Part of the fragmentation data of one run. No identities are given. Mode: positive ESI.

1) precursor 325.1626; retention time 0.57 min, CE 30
|Mass|relative abundance|
|---|---|
|68.7793|84|
|74.2249|83|
|94.4065|100|
|99.0373|95|
|116.3240|85|
|117.5911|92|
|137.0573|89|

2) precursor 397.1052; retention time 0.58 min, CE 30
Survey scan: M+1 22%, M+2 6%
|Mass|relative abundance|
|---|---|
|59.0355|5|
|92.1028|15|
|220.0707|7|
|328.3431|8|
|340.8656|8|
|397.1040|100|

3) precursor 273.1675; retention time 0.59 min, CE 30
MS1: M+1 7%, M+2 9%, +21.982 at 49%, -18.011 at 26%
|Mass|relative abundance|
|---|---|
|73.7002|8|
|86.7904|11|
|90.1913|9|
|178.3270|11|
|183.4446|11|
|210.8907|11|
|245.4924|10|
|273.1673|100|

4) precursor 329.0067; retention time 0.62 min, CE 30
|Mass|relative abundance|
|---|---|
|51.0153|32|
|92.1015|47|
|98.9848|100|
|104.9929|86|
|186.9121|100|
|259.7200|42|

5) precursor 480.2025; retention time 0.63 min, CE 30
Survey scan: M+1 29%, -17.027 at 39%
|Mass|relative abundance|
|---|---|
|64.6385|71|
|71.1288|72|
|91.0549|100|
|92.1001|74|
|94.2018|70|
|111.9052|75|
|121.5614|92|
|170.3691|78|

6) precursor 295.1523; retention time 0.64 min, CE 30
|Mass|relative abundance|
|---|---|
|92.1026|100|
|103.9916|32|
|180.0356|35|
|227.9790|38|
|262.2941|44|
|295.1524|50|

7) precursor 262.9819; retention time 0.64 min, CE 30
|Mass|relative abundance|
|---|---|
|104.9929|22|
|132.1385|24|
|142.9482|13|
|153.1238|6|
|161.0662|12|
|164.9305|100|

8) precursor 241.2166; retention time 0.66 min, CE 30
|Mass|relative abundance|
|---|---|
|95.0864|14|
|98.9760|100|
|116.9864|51|
|126.0742|9|
|134.9968|16|
|140.0018|14|
|147.9385|9|
|158.0122|21|
|232.2317|8|
|241.2152|9|

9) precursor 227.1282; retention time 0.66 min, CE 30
|Mass|relative abundance|
|---|---|
|60.9781|27|
|62.9826|100|
|69.0221|26|
|69.0707|30|
|81.0706|31|
|84.0816|38|
|92.1036|33|
|95.0863|46|
|149.0980|37|

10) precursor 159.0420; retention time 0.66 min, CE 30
|Mass|relative abundance|
|---|---|
|61.9902|3|
|92.1024|5|
|98.9760|25|
|98.9848|100|
|99.0563|4|
|116.9865|16|
|116.9940|4|
|118.1229|12|
|134.9967|6|
|144.8970|3|

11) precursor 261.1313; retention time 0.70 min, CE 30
|Mass|relative abundance|
|---|---|
|65.5018|15|
|72.5686|13|
|106.8019|15|
|143.3430|14|
|225.6167|16|
|261.1310|100|

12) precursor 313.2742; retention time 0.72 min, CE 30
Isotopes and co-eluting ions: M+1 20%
|Mass|relative abundance|
|---|---|
|57.0708|87|
|85.1021|58|
|91.0549|100|
|92.1043|57|
|95.0862|72|
|109.1011|81|
|127.8432|51|
|313.2736|97|

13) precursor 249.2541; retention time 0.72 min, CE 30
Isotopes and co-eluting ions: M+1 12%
|Mass|relative abundance|
|---|---|
|50.2408|7|
|80.5081|8|
|92.1035|18|
|118.1227|33|
|132.1385|100|
|133.4019|8|
|205.6209|10|

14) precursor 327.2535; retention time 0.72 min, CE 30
|Mass|relative abundance|
|---|---|
|51.0389|36|
|67.0198|37|
|98.9849|100|
|241.1466|51|
|327.2512|61|

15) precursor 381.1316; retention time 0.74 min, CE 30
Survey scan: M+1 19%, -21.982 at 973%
|Mass|relative abundance|
|---|---|
|92.1011|34|
|170.1312|27|
|241.2102|27|
|312.0839|30|
|333.3503|28|
|381.1306|100|

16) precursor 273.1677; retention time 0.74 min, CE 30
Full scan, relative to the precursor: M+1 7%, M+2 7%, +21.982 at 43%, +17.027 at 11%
|Mass|relative abundance|
|---|---|
|51.1112|11|
|59.0964|14|
|92.1017|17|
|126.2881|13|
|151.5103|14|
|163.7155|15|
|264.6012|16|
|273.1673|100|

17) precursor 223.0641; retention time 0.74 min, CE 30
|Mass|relative abundance|
|---|---|
|70.9906|20|
|92.1008|23|
|92.1055|27|
|149.0240|100|
|215.8922|22|
|223.0628|37|

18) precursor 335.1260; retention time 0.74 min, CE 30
|Mass|relative abundance|
|---|---|
|51.0181|62|
|51.9139|55|
|61.9011|75|
|64.0829|73|
|93.0778|71|
|106.8471|75|
|123.0558|100|
|129.8992|77|

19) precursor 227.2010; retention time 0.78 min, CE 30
|Mass|relative abundance|
|---|---|
|57.0044|40|
|62.9827|70|
|71.0175|43|
|84.0815|51|
|92.0999|56|
|92.1048|100|
|101.9715|48|
|144.0336|71|
|197.1766|48|
|222.7450|48|

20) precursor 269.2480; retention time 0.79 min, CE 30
|Mass|relative abundance|
|---|---|
|69.0707|4|
|94.9148|4|
|95.0857|5|
|101.8799|5|
|104.9929|100|
|116.1504|5|
|186.9117|6|
|269.2481|8|

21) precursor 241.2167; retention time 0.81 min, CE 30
|Mass|relative abundance|
|---|---|
|56.0474|9|
|67.0554|12|
|92.1025|19|
|98.9759|100|
|112.9157|9|
|116.9861|53|
|119.0594|9|
|134.9968|20|
|140.0018|15|
|158.0123|17|
|238.1141|10|
|241.2154|11|

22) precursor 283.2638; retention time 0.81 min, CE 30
|Mass|relative abundance|
|---|---|
|85.9538|58|
|92.1022|100|
|96.0274|47|
|107.9373|50|
|159.9710|47|
|217.1277|52|
|223.0644|62|
|225.0433|99|

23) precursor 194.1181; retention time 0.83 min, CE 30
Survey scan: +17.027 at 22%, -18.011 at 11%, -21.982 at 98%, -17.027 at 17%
|Mass|relative abundance|
|---|---|
|116.8383|14|
|120.0813|15|
|135.0442|31|
|194.1170|100|

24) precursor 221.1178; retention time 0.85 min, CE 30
|Mass|relative abundance|
|---|---|
|58.8903|31|
|76.0805|40|
|92.1023|68|
|118.1232|100|
|121.1015|55|
|161.0956|71|
|179.1077|47|
|221.1166|76|

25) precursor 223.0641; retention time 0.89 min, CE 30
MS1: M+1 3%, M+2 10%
|Mass|relative abundance|
|---|---|
|80.9255|21|
|85.0648|23|
|103.9434|25|
|123.1513|23|
|148.8690|26|
|149.0236|100|
|223.0638|31|

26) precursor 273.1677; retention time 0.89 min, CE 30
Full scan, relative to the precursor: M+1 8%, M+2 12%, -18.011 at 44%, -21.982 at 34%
|Mass|relative abundance|
|---|---|
|60.3039|19|
|118.2197|17|
|273.1664|100|

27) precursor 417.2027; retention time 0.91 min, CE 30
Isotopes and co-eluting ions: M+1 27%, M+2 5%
|Mass|relative abundance|
|---|---|
|59.0613|100|
|125.0787|7|
|132.8685|8|
|316.9939|8|

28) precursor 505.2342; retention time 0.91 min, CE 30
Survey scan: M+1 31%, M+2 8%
|Mass|relative abundance|
|---|---|
|52.2134|12|
|53.7239|13|
|59.0613|100|
|60.3517|13|
|76.9294|15|
|81.2926|13|
|86.8010|15|
|92.1034|25|
|95.7189|16|
|152.5360|14|
|177.3788|16|

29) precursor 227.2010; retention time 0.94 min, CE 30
|Mass|relative abundance|
|---|---|
|81.0708|98|
|84.0816|91|
|95.0862|100|
|109.0658|70|
|109.1023|84|
|123.0813|83|

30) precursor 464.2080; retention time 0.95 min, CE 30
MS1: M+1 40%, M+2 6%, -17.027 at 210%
|Mass|relative abundance|
|---|---|
|91.0550|100|
|112.1109|33|
|115.0718|34|
|231.8633|38|
|302.1010|40|

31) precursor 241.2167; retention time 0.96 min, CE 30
|Mass|relative abundance|
|---|---|
|75.8720|6|
|92.1044|15|
|95.0866|9|
|98.9760|100|
|116.9865|38|
|119.9321|7|
|134.8340|7|
|134.9965|12|
|140.0022|20|
|158.0126|16|

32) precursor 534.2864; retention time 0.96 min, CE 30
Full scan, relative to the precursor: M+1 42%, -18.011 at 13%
|Mass|relative abundance|
|---|---|
|50.4941|19|
|88.1128|100|
|90.9779|24|
|169.1017|27|
|287.5079|27|

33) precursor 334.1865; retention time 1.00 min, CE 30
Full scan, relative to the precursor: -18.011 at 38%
|Mass|relative abundance|
|---|---|
|59.1757|48|
|65.1821|53|
|67.3817|65|
|92.1021|100|
|92.6305|57|
|142.8721|59|
|146.5150|60|
|148.5837|58|
|170.4208|70|
|303.0741|65|

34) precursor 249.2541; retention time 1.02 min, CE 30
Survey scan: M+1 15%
|Mass|relative abundance|
|---|---|
|61.9297|4|
|90.1206|4|
|118.1230|39|
|132.1385|100|

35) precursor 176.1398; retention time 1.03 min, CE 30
|Mass|relative abundance|
|---|---|
|86.9872|52|
|98.9761|100|
|118.0864|74|
|122.1030|52|
|144.9003|49|

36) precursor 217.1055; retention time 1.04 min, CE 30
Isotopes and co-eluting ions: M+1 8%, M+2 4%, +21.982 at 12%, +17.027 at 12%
|Mass|relative abundance|
|---|---|
|57.9503|6|
|65.9667|6|
|77.0483|7|
|111.0441|12|
|155.0708|21|
|173.0810|21|
|217.1052|100|

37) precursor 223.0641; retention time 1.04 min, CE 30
|Mass|relative abundance|
|---|---|
|57.0709|21|
|91.8961|18|
|123.0810|20|
|149.0240|100|

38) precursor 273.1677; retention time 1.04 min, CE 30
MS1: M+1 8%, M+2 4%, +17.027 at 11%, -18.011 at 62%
|Mass|relative abundance|
|---|---|
|54.1698|15|
|86.0995|15|
|92.1056|23|
|97.4126|16|
|152.2634|17|
|232.3326|17|
|273.1661|100|

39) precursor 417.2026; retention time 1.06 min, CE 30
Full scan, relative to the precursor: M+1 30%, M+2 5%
|Mass|relative abundance|
|---|---|
|59.0613|100|
|92.1041|34|
|117.8642|15|
|138.8764|13|
|157.8589|14|
|216.2751|12|

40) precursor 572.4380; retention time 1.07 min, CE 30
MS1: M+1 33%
|Mass|relative abundance|
|---|---|
|70.0789|53|
|73.8805|55|
|92.1002|80|
|92.1052|100|
|93.8799|50|
|100.8923|56|
|262.9829|50|
|276.7216|51|
|363.2991|57|

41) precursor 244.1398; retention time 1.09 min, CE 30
|Mass|relative abundance|
|---|---|
|92.1024|35|
|101.0089|44|
|119.0191|100|
|137.0296|34|
|142.0352|72|
|160.0457|21|
|161.0659|67|
|173.9601|22|
|179.0764|57|
|222.8528|18|

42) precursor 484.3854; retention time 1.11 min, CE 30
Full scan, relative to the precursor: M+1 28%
|Mass|relative abundance|
|---|---|
|65.9338|33|
|69.9812|43|
|89.0604|100|
|108.9493|46|
|133.0859|65|
|134.0435|41|
|135.0807|70|
|209.1164|56|
|218.1647|41|
|238.2452|43|

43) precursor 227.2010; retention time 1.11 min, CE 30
|Mass|relative abundance|
|---|---|
|69.0705|50|
|84.0816|67|
|92.0994|58|
|92.1045|100|
|109.1016|67|
|121.1016|83|
|123.0804|82|
|215.1723|68|

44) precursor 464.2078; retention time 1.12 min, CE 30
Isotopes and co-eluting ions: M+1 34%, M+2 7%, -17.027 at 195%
|Mass|relative abundance|
|---|---|
|55.8982|33|
|71.8922|42|
|91.0550|100|
|228.8393|43|
|282.9274|57|
|298.8405|46|

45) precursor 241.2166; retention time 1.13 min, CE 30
|Mass|relative abundance|
|---|---|
|92.1052|9|
|98.9761|100|
|109.1015|7|
|116.9865|41|
|134.9974|8|
|138.9544|8|
|140.0020|20|
|158.0132|11|
|177.0432|9|

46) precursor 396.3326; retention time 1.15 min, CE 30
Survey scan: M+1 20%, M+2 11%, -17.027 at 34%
|Mass|relative abundance|
|---|---|
|89.0603|100|
|92.1010|98|
|92.1061|60|
|96.0020|45|

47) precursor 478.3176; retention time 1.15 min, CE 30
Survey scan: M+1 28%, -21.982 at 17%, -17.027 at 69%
|Mass|relative abundance|
|---|---|
|88.8842|35|
|92.1028|81|
|135.0806|41|
|147.9455|36|
|209.1177|100|
|222.8247|34|
|251.1636|53|
|257.7978|35|
|476.1713|39|

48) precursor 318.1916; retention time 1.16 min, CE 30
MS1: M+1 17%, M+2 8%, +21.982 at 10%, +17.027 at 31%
|Mass|relative abundance|
|---|---|
|53.5039|69|
|63.3935|74|
|82.3184|72|
|92.1022|100|
|97.4829|81|
|110.1972|81|
|232.4066|81|

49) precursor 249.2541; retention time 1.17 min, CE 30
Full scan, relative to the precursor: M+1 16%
|Mass|relative abundance|
|---|---|
|60.6546|4|
|98.9654|5|
|118.1230|34|
|132.1385|100|
|139.4429|6|
|142.7286|5|

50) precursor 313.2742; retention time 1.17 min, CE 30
|Mass|relative abundance|
|---|---|
|57.0707|41|
|71.0864|37|
|81.0705|30|
|83.0861|30|
|85.1018|38|
|91.0547|100|
|92.1033|56|
|95.0860|30|
|149.0235|79|
|313.2735|80|

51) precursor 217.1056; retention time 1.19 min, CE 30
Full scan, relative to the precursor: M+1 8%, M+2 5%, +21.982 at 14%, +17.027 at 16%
|Mass|relative abundance|
|---|---|
|101.0600|8|
|111.0448|18|
|155.0706|28|
|173.0809|20|
|217.1054|100|

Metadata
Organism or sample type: Homo sapiens
Acquired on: Thermo Q Exactive Orbitrap
Strain: A375
Extract: methanol
Material: melanoma cells
Method: positive ion mode, C18 reversed phase
Sample: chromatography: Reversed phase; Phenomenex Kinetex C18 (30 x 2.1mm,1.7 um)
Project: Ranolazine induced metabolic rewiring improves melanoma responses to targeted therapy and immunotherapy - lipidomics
